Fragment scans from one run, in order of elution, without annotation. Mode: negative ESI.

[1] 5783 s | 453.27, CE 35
Mass:
407.35 435.12
norm. int.:
100 5

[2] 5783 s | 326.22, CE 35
Mass:
135.04 174.10 175.01 175.96 188.94 227.22 239.21 242.23 256.59 257.28 258.15 298.40 307.53 308.48
norm. int.:
100 24 15 4 22 3 7 34 4 35 6 9 3 6

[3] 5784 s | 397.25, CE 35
Mass:
195.18 229.27 325.42 326.45 335.34 343.27 351.36 353.13 355.94 360.79 361.43 367.30 379.19 380.11
norm. int.:
19 10 50 12 29 100 15 28 24 15 17 15 60 26

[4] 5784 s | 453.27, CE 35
Mass:
407.44 408.44 435.79
norm. int.:
11 100 5

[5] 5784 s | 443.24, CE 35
Mass:
187.08 272.98 293.07 337.54 351.52 353.13 355.46 374.12 387.37 389.33 399.29 407.41 424.54 425.41
norm. int.:
37 39 75 62 48 75 42 43 100 51 95 73 79 50

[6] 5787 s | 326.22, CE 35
Mass:
106.95 135.03 173.99 175.05 189.05 239.26 242.23 257.21 258.17 268.85 281.12 283.26 298.32 307.30
norm. int.:
3 100 28 7 21 5 35 29 6 3 3 2 6 6

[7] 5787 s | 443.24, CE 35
Mass:
185.22 253.18 259.30 335.18 353.33 374.87 387.38 388.28 389.40 397.19 399.44 407.35 424.54 425.43
norm. int.:
11 11 18 13 30 17 100 15 23 19 48 19 12 38

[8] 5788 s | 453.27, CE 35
Mass:
407.49 408.36 436.08
norm. int.:
9 100 7

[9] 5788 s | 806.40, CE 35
Mass:
414.46 476.36 641.62 710.85 711.65 717.49 728.35 729.41 760.29 761.51 762.69 763.54 788.65 789.79
norm. int.:
7 5 5 6 5 5 9 29 15 11 37 100 17 9

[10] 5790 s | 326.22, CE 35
Mass:
134.99 136.04 174.08 175.04 176.00 189.00 190.11 242.46 243.20 257.20 258.13 283.30 299.38 309.26
norm. int.:
100 25 27 23 15 17 10 13 17 28 21 16 10 49

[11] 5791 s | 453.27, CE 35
Mass:
407.36 408.37 435.42 436.22
norm. int.:
17 100 5 3

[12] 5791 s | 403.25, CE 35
Mass:
148.91 153.03 323.02 339.31 357.25 359.19 366.89 371.22 375.51 380.93 384.54 385.39 387.37 403.28
norm. int.:
7 13 37 23 16 28 11 12 8 39 35 72 100 10

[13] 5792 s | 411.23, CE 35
Mass:
281.43 339.27 349.38 357.10 365.45 366.67 367.29 389.56 390.30 391.25 392.36 393.31 395.04 396.46
norm. int.:
14 100 14 19 9 8 7 6 9 5 40 34 19 6

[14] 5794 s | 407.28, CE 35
Mass:
329.32 343.34 389.34
norm. int.:
3 7 100

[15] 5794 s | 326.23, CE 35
Mass:
135.04 136.05 174.12 175.16 189.22 190.16 242.23 243.24 257.20 258.16 265.21 283.25 309.20 311.08
norm. int.:
100 40 20 25 10 12 11 16 13 26 5 10 37 4

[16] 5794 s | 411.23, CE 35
Mass:
258.23 281.38 298.39 299.08 339.33 349.29 351.09 357.30 364.44 367.26 375.37 391.37 392.42 393.29
norm. int.:
7 32 7 5 100 14 4 8 14 11 7 14 21 39

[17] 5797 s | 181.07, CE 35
Mass:
58.95 70.97 84.98 87.01 88.87 100.91 112.91 114.99 118.94 130.89 143.06 148.94 161.01 163.07
norm. int.:
6 5 4 4 31 41 11 6 41 19 16 11 7 100

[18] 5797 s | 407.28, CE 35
Mass:
343.32 389.35
norm. int.:
5 100

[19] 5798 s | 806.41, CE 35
Mass:
500.14 565.38 666.66 692.50 710.54 728.41 743.39 744.42 759.48 760.60 762.49 772.28 786.99 788.34
norm. int.:
2 2 3 4 7 50 4 4 46 19 100 2 2 20

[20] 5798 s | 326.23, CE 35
Mass:
134.93 136.06 174.03 175.05 189.19 242.10 243.22 257.11 258.19 265.30 283.41 308.69 309.36 312.35
norm. int.:
100 33 30 18 7 24 20 14 16 8 9 7 35 8

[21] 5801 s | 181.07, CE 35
Mass:
58.95 70.97 85.00 88.96 100.90 113.03 114.89 118.40 119.02 130.98 142.95 148.95 161.02 162.98
norm. int.:
6 5 6 25 36 11 4 3 37 18 10 10 10 100

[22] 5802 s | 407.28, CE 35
Mass:
343.41 389.33
norm. int.:
4 100

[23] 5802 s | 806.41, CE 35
Mass:
499.79 648.59 653.26 666.54 710.49 728.44 754.28 759.48 760.50 762.40 788.19
norm. int.:
2 2 5 6 5 42 2 19 14 100 18

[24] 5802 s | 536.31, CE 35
Mass:
226.40 335.50 338.17 358.21 364.33 389.25 406.30 434.25 468.25 479.57 492.56 500.32 518.48 519.37
norm. int.:
19 21 25 20 23 19 36 28 19 30 100 23 49 45

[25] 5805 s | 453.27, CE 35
Mass:
407.32 435.07
norm. int.:
100 5

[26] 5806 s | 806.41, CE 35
Mass:
666.53 710.52 728.42 759.45 760.56 762.36 788.02 788.67
norm. int.:
5 8 42 43 11 100 4 5

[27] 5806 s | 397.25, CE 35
Mass:
195.12 269.20 335.36 339.04 342.10 343.41 351.33 353.31 354.14 361.23 377.35 379.07 380.00 397.27
norm. int.:
21 19 39 22 14 100 33 80 43 16 50 90 26 18

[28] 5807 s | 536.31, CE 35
Mass:
240.02 292.36 319.06 389.44 430.48 474.37 490.07 492.47 498.21 500.19 517.52 518.44 519.39 521.28
norm. int.:
34 24 31 39 19 23 39 85 32 21 66 73 40 100

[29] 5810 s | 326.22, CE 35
Mass:
106.95 135.04 160.10 174.03 175.11 183.01 189.14 202.09 242.20 257.13 258.26 307.30 308.21 311.31
norm. int.:
3 100 3 23 13 5 24 5 28 27 8 3 7 3

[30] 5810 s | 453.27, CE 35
Mass:
407.37 435.12
norm. int.:
100 4

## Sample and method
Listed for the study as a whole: Petroselinum crispum, blank sample
Mass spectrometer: LTQ-FT (Thermo Fisher Scientific)
This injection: organism: Petroselinum crispum; treatment: cultivation shelf grown; cultivar: Paramount
Title: LC-MS analysis of parsley
Accession: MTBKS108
